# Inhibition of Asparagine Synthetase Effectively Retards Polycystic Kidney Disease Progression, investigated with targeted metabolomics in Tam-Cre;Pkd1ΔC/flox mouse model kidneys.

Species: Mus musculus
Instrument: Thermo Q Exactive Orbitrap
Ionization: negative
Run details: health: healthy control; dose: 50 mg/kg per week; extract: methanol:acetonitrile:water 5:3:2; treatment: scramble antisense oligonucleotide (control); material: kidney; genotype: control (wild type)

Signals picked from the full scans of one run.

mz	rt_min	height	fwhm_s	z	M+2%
325.275	3.09	1.1e5	3	-	-
854.591	3.09	8.1e4	4	-	-
112.015	3.10	5.9e4	7	-	-
393.296	3.10	1.7e5	18	-	-
343.266	3.10	9.3e4	1	-	-
587.453	3.10	3.1e5	2	1	-
342.173	3.10	8.6e4	4	-	-
369.268	3.10	8.2e4	5	-	-
755.641	3.11	4.7e5	2	1	21
563.505	3.11	2.9e5	2	1	-
327.254	3.11	2.2e5	2	1	-
521.334	3.11	1.3e5	2	1	-
363.252	3.11	1.0e5	2	-	-
639.576	3.11	6.8e4	2	-	-
377.236	3.11	7.0e5	2	1	-
443.356	3.11	4.8e5	2	1	-
317.225	3.11	3.0e5	2	1	29
67.950	3.11	2.3e5	2	-	-
136.863	3.11	1.5e5	3	-	-
70.312	3.11	8.5e4	2	-	-
68.061	3.11	8.2e4	2	-	-
171.066	3.11	7.9e4	5	-	-
611.329	3.11	5.9e4	3	-	-
122.976	3.13	9.9e4	26	-	-
126.965	3.13	7.1e5	24	-	-
389.296	3.13	2.5e5	7	-	-
451.291	3.13	6.0e4	3	-	-
363.327	3.13	5.9e4	4	-	-
173.046	3.14	5.1e5	39	-	-
99.926	3.14	3.1e5	5	-	-
97.328	3.14	1.4e5	5	-	-
459.351	3.14	7.9e4	11	-	-
116.937	3.14	7.4e4	6	-	-
375.278	3.14	6.3e4	6	-	-
389.292	3.14	3.3e5	16	-	-
450.297	3.14	6.9e4	14	-	-
133.992	3.14	6.4e4	15	-	-
521.398	3.14	6.1e4	2	-	-
422.328	3.15	1.0e5	6	-	-
366.217	3.15	7.2e4	3	-	-
871.570	3.15	6.3e4	6	-	-
78.919	3.15	5.8e5	9	-	-
465.307	3.16	1.7e5	16	-	-
417.322	3.16	1.4e5	4	1	39
127.001	3.16	7.5e4	5	-	-
539.326	3.16	6.2e4	14	-	-
512.290	3.16	6.1e4	2	-	-
393.278	3.16	1.2e5	2	-	-
241.217	3.16	8.4e4	9	-	-
535.413	3.17	2.0e5	14	-	-
637.559	3.17	1.5e5	2	-	-
638.563	3.17	9.9e4	2	-	-
761.495	3.17	6.6e4	3	-	-
441.250	3.17	6.4e4	2	-	-
341.270	3.17	6.1e4	5	-	-
426.187	3.17	6.1e4	4	-	-
171.048	3.17	6.7e4	7	-	-
96.009	3.18	6.2e4	2	-	-
417.205	3.18	9.4e4	2	-	-
585.360	3.18	6.1e4	15	-	-
116.926	3.19	5.4e5	7	-	-
547.422	3.19	6.1e4	4	-	-
153.869	3.19	6.8e4	5	-	-
353.200	3.19	6.4e4	10	-	-
80.975	3.20	6.4e4	4	-	-
196.028	3.21	7.2e4	14	-	-
538.377	3.21	6.8e4	10	-	-
83.025	3.21	4.8e5	1	-	-
99.926	3.21	2.9e5	2	-	-
313.079	3.21	1.1e5	4	-	-
99.020	3.21	6.8e4	2	-	-
355.286	3.21	6.4e4	3	-	-
848.446	3.22	1.0e5	6	-	-
297.244	3.22	6.4e4	3	-	-
645.130	3.22	6.0e4	2	-	-
126.965	3.22	6.3e5	2	-	-
599.544	3.23	5.4e5	3	1	11
83.058	3.23	3.5e5	4	-	-
743.641	3.23	7.0e4	3	1	-
431.356	3.23	8.2e4	2	-	-
365.236	3.23	7.8e4	3	-	-
159.939	3.24	6.7e5	1	-	-
80.917	3.24	6.0e5	2	-	-
452.278	3.24	1.1e5	3	-	-
721.503	3.24	6.8e5	4	-	-
593.373	3.24	4.7e5	33	-	-
485.271	3.24	2.9e5	21	-	-
83.169	3.24	2.3e5	5	-	-
433.333	3.24	1.2e5	3	-	-
654.461	3.24	1.1e5	5	-	-
227.202	3.24	9.6e4	11	-	-
460.283	3.24	7.3e4	6	-	-
279.127	3.24	7.2e4	4	-	-
787.533	3.24	6.2e4	5	-	-
375.309	3.24	6.0e4	2	-	-
617.482	3.24	1.6e5	9	-	-
926.522	3.24	6.8e4	3	1	-
847.443	3.25	1.9e5	4	-	-
389.288	3.25	9.3e4	12	-	-
430.215	3.25	6.9e4	4	-	-
194.906	3.25	6.4e4	3	-	-
80.917	3.25	5.0e5	1	-	-
794.547	3.25	7.1e4	15	-	-
333.280	3.26	6.6e4	2	-	-
750.527	3.26	2.4e5	5	-	-
389.335	3.26	7.5e4	15	-	-
453.395	3.26	6.4e4	2	-	-
327.180	3.26	6.1e4	5	-	-
241.217	3.26	6.1e4	2	-	-
106.041	3.27	2.8e5	1	-	-
180.034	3.27	2.6e5	5	-	-
760.492	3.27	1.5e5	17	-	-
117.933	3.27	1.1e5	2	-	-
342.247	3.27	1.0e5	3	-	-
393.278	3.27	6.0e5	3	1	29
842.591	3.27	1.7e5	9	-	-
403.306	3.27	1.6e5	2	-	-
612.386	3.27	7.4e4	4	-	-
819.551	3.27	7.0e4	10	-	-
445.336	3.27	6.3e4	5	-	-
313.165	3.29	7.5e4	26	-	-
78.919	3.29	5.0e5	3	-	-
367.358	3.30	6.8e4	7	-	-
536.406	3.31	9.2e4	3	-	-
599.544	3.31	4.7e5	2	1	-
365.237	3.31	1.1e5	2	-	-
431.356	3.31	9.1e4	2	-	-
99.926	3.32	2.8e5	5	-	-
248.582	3.32	1.4e5	1	-	-
743.641	3.32	8.8e4	2	-	-
355.286	3.33	7.5e4	3	-	-
223.118	3.33	6.0e4	11	-	-
80.917	3.33	5.6e5	6	-	-
570.331	3.33	7.3e4	2	-	-
138.890	3.34	7.1e4	11	-	-
552.273	3.34	6.1e4	14	-	-
333.280	3.35	6.7e4	4	-	-
106.041	3.36	4.5e5	2	-	-
677.550	3.37	3.3e5	23	-	-
295.264	3.37	2.6e5	3	1	-
359.296	3.37	1.2e5	2	-	-
596.348	3.37	9.8e4	10	-	-
300.103	3.37	7.5e4	11	-	-
287.994	3.37	7.1e4	4	-	-
420.153	3.37	6.1e4	7	-	-
587.339	3.37	4.3e5	10	1	-
429.213	3.37	3.8e5	1	1	-
533.352	3.37	2.9e5	29	-	-
611.384	3.37	1.4e5	14	-	-
97.328	3.37	9.3e4	5	-	-
731.436	3.37	7.8e4	3	-	-
551.363	3.37	6.5e4	8	-	-
180.034	3.37	2.4e5	4	-	-
403.289	3.37	8.0e4	4	-	-
680.549	3.37	6.2e4	14	-	-
590.339	3.38	6.8e4	9	-	-
126.965	3.38	6.4e5	10	-	-
669.298	3.38	9.6e4	9	-	-
655.456	3.38	9.6e4	23	-	-
99.045	3.39	7.3e4	8	-	-
389.331	3.39	8.0e4	10	-	-
112.988	3.40	8.1e4	5	-	-
276.054	3.41	7.9e4	13	-	-
397.254	3.41	7.3e4	10	-	-
277.051	3.41	3.1e5	18	-	-
389.292	3.41	2.0e5	8	-	-
443.242	3.41	1.9e5	14	-	-
678.553	3.41	1.6e5	11	-	-
614.358	3.41	1.4e5	12	1	-
679.546	3.41	1.2e5	9	-	-
369.301	3.41	1.0e5	2	-	-
366.217	3.41	8.8e4	4	-	-
704.569	3.41	8.8e4	14	-	-
132.900	3.42	3.4e5	14	-	-
589.336	3.42	1.6e5	13	-	-
446.170	3.42	9.4e4	12	-	-
411.170	3.42	8.2e4	10	-	-
585.360	3.42	7.8e4	10	-	-
670.300	3.42	6.4e4	5	-	-
870.618	3.42	5.9e4	2	-	-
227.041	3.42	6.8e4	15	-	-
366.222	3.42	2.4e5	25	-	-
741.527	3.43	1.1e5	7	-	-
171.066	3.43	6.3e4	9	-	-
116.926	3.44	5.3e5	4	-	-
117.933	3.45	1.2e5	2	-	-
80.917	3.45	5.9e5	11	-	-
366.217	3.45	8.6e4	2	-	-
275.054	3.46	7.4e5	26	1	-
478.294	3.46	1.2e5	6	-	-
423.384	3.46	8.6e4	3	-	-
145.051	3.46	7.5e4	16	-	-
88.004	3.48	2.8e5	19	-	-
134.897	3.48	9.7e4	4	-	-
97.328	3.48	7.4e4	1	-	-
468.290	3.48	7.1e4	15	-	-
297.120	3.48	6.6e4	4	-	-
528.273	3.48	6.5e4	15	-	-
300.098	3.48	6.0e4	12	-	-
369.301	3.48	3.0e5	3	1	-
618.485	3.48	8.3e4	3	-	-
126.965	3.49	7.0e5	30	-	-
106.041	3.49	2.3e5	3	-	-
136.863	3.49	1.0e5	3	-	-
302.073	3.49	7.1e4	5	-	-
445.239	3.49	8.6e4	3	-	-
112.015	3.49	6.2e4	11	-	-
822.562	3.50	6.1e4	7	-	-
99.926	3.50	3.5e5	12	-	-
429.213	3.50	2.6e5	3	-	-
97.328	3.50	8.3e4	2	-	-
573.310	3.50	8.2e4	4	-	-
687.578	3.50	6.1e4	11	-	-
242.176	3.51	9.8e4	1	-	-
135.971	3.51	6.9e4	6	-	-
227.202	3.51	6.0e4	15	-	-
313.114	3.51	5.9e4	3	-	-
78.919	3.51	5.5e5	26	-	-
136.863	3.53	1.0e5	2	-	-
116.926	3.54	5.6e5	5	-	-
389.292	3.54	1.9e5	6	-	-
153.869	3.54	1.2e5	4	-	-
97.328	3.54	8.2e4	6	-	-
134.897	3.54	7.9e4	2	-	-
461.349	3.54	7.8e4	7	-	-
569.329	3.55	1.8e5	10	-	-
389.296	3.55	1.2e5	5	-	-
869.611	3.55	9.4e4	9	-	-
389.331	3.55	7.0e4	7	-	-
352.207	3.55	5.9e4	3	-	-
80.917	3.55	5.8e5	19	-	-
83.025	3.55	6.5e5	1	-	-
106.041	3.55	4.8e5	2	-	-
401.141	3.55	9.0e4	16	-	-
99.926	3.57	3.8e5	5	-	-
136.863	3.57	1.2e5	3	-	-
367.270	3.58	1.2e5	13	-	-
366.217	3.58	9.7e4	1	-	-
377.300	3.58	9.2e4	4	-	-
221.082	3.58	6.7e4	5	-	-
594.510	3.58	6.5e4	6	-	-
845.567	3.58	6.1e4	3	-	-
367.358	3.59	2.3e5	9	-	-
158.935	3.59	6.7e4	2	-	-
407.266	3.59	6.6e4	10	-	-
87.009	3.59	3.1e5	14	-	-
107.923	3.59	9.8e4	6	-	-
570.331	3.60	6.7e4	11	-	-
85.030	3.60	6.0e4	3	-	-
156.945	3.60	4.3e5	30	-	-
201.957	3.60	3.2e5	10	-	-
344.170	3.60	6.6e4	7	-	-
512.362	3.62	6.5e5	43	-	-
429.213	3.62	2.2e5	2	-	-
344.175	3.62	1.7e5	1	-	-
342.173	3.62	1.6e5	5	-	-
570.466	3.62	1.0e5	7	-	-
863.565	3.62	8.0e4	7	-	-
653.459	3.62	2.1e5	2	-	-
202.970	3.62	7.3e4	5	-	-
112.986	3.63	6.1e5	1	-	-
419.151	3.63	3.1e5	22	-	-
652.425	3.63	9.0e4	2	-	-
284.263	3.63	8.7e4	3	-	-
757.657	3.64	4.0e5	4	1	18
68.174	3.64	1.3e5	4	-	-
70.816	3.64	1.1e5	4	-	-
403.138	3.64	8.3e4	3	-	-
156.945	3.64	6.6e5	8	-	-
135.895	3.64	6.1e5	6	-	-
319.241	3.64	5.3e5	4	1	36
165.019	3.64	3.0e5	84	-	-
523.349	3.64	1.9e5	5	-	-
214.859	3.64	1.7e5	9	-	-
155.866	3.64	8.0e4	3	-	-
349.091	3.64	6.3e4	16	-	-
99.045	3.64	6.1e4	8	-	-
567.536	3.64	5.9e5	3	1	11
589.469	3.64	4.5e5	5	1	-
329.270	3.64	2.8e5	4	1	-
160.943	3.64	1.8e5	7	-	-
116.919	3.65	1.3e5	4	-	-
158.935	3.65	1.0e5	8	-	-
383.190	3.65	9.9e4	3	-	-
345.282	3.65	8.5e4	3	-	-
116.964	3.65	6.6e4	6	-	-
760.512	3.65	6.4e4	9	-	-
99.926	3.65	5.3e5	4	-	-
117.926	3.65	9.4e4	3	-	-
115.950	3.65	7.2e4	8	-	-
115.921	3.65	6.9e4	4	-	-
276.058	3.65	6.7e4	6	-	-
451.292	3.65	6.3e4	3	-	-
135.043	3.65	5.9e4	10	-	-
117.932	3.66	2.1e5	5	-	-
116.923	3.66	2.0e5	5	-	-
117.926	3.66	1.3e5	8	-	-
119.933	3.66	1.3e5	9	-	-
368.362	3.66	8.3e4	9	-	-
116.947	3.66	6.4e4	7	-	-
524.352	3.66	5.9e4	3	-	-
218.852	3.66	9.9e4	5	-	-
287.994	3.66	6.9e4	11	-	-
347.094	3.67	1.2e5	6	-	-
345.168	3.67	7.7e4	6	-	-
571.326	3.67	6.6e4	8	-	-
283.280	3.67	6.3e4	2	-	-
759.509	3.68	7.3e4	5	-	-
217.854	3.68	3.3e5	11	-	-
864.448	3.68	9.9e4	6	-	-
838.433	3.68	9.5e4	3	-	-
100.926	3.68	7.3e4	5	-	-
87.009	3.69	6.0e5	6	-	-
591.321	3.69	9.2e4	6	1	-
273.075	3.69	8.4e4	8	-	-
300.103	3.69	7.2e4	4	-	-
99.926	3.69	5.5e5	4	-	-
342.178	3.69	3.0e5	15	-	-
421.148	3.69	1.3e5	9	-	-
639.575	3.69	1.0e5	4	-	-
441.263	3.69	8.6e4	6	-	-
112.988	3.69	8.0e4	4	-	-
461.349	3.69	6.5e4	4	-	-
227.015	3.69	6.2e4	6	-	-
174.049	3.69	6.7e4	1	-	-
130.957	3.71	7.2e4	2	-	-
227.041	3.71	6.2e4	2	-	-
112.955	3.71	1.5e5	8	-	-
136.863	3.71	1.3e5	2	-	-
248.582	3.71	1.3e5	4	-	-
525.201	3.71	7.5e4	4	-	-
536.406	3.71	6.6e4	5	-	-
389.292	3.72	1.8e5	7	-	-
97.066	3.72	1.3e5	5	-	-
306.197	3.72	1.0e5	5	-	-
97.328	3.72	7.8e4	4	-	-
561.438	3.72	6.7e4	4	-	-
185.046	3.72	8.3e4	7	-	-
223.118	3.72	7.5e4	5	-	-
87.009	3.73	6.5e5	3	-	-
100.934	3.73	4.3e5	8	-	-
222.125	3.73	2.0e5	9	-	-
159.030	3.73	9.8e4	3	-	-
132.923	3.73	7.5e4	7	-	-
468.290	3.73	7.0e4	7	-	-
207.106	3.73	2.6e5	4	-	-
131.035	3.73	2.4e5	4	-	-
152.986	3.73	1.4e5	4	-	-
371.138	3.73	1.3e5	5	-	-
243.087	3.73	1.2e5	3	-	-
210.044	3.73	1.1e5	2	-	-
117.926	3.73	1.1e5	2	-	-
144.923	3.73	1.0e5	2	-	-
465.307	3.73	7.1e4	5	-	-
331.140	3.73	7.0e4	5	-	-
80.975	3.73	6.8e4	4	-	-
562.396	3.73	6.8e4	2	-	-
241.217	3.73	6.7e4	4	-	-
585.528	3.73	6.5e4	2	-	-
227.202	3.73	6.3e4	20	-	-
677.449	3.73	6.3e4	3	-	-
159.066	3.73	5.3e5	2	-	-
231.087	3.73	4.5e5	4	-	-
245.103	3.73	3.3e5	6	1	-
449.294	3.73	2.7e5	3	-	-
285.083	3.73	2.6e5	4	-	-
329.288	3.73	2.1e5	3	-	-
203.056	3.73	2.1e5	3	-	-
579.358	3.73	2.0e5	3	1	-
257.103	3.73	1.8e5	2	-	-
217.072	3.73	1.7e5	4	-	-
411.170	3.73	1.6e5	4	-	-
102.020	3.73	1.5e5	2	-	-
259.082	3.73	1.5e5	2	-	-
213.077	3.73	1.4e5	3	-	-
133.051	3.73	1.4e5	2	-	-
868.188	3.73	1.3e5	1	-	-
869.185	3.73	1.3e5	4	1	-
229.072	3.73	1.3e5	3	-	-
189.077	3.73	1.3e5	3	-	-
241.072	3.73	1.1e5	2	-	-
741.527	3.73	1.1e5	10	-	-
289.129	3.73	1.0e5	3	-	-
231.124	3.73	1.0e5	3	-	-
451.291	3.73	9.3e4	3	-	-
245.139	3.73	8.8e4	3	-	-
303.109	3.73	8.8e4	6	-	-
222.121	3.73	8.7e4	6	-	-
247.119	3.73	8.4e4	4	-	-
317.124	3.73	8.3e4	7	-	-
169.087	3.73	8.1e4	3	-	-
145.087	3.73	7.9e4	3	-	-
592.364	3.73	7.7e4	2	-	-
181.014	3.73	7.5e4	4	-	-
839.436	3.73	7.3e4	2	-	-
233.103	3.73	7.2e4	3	-	-
822.438	3.73	6.9e4	3	-	-
127.077	3.73	6.5e4	2	-	-
240.063	3.73	6.3e4	3	-	-
143.035	3.73	6.2e4	7	-	-
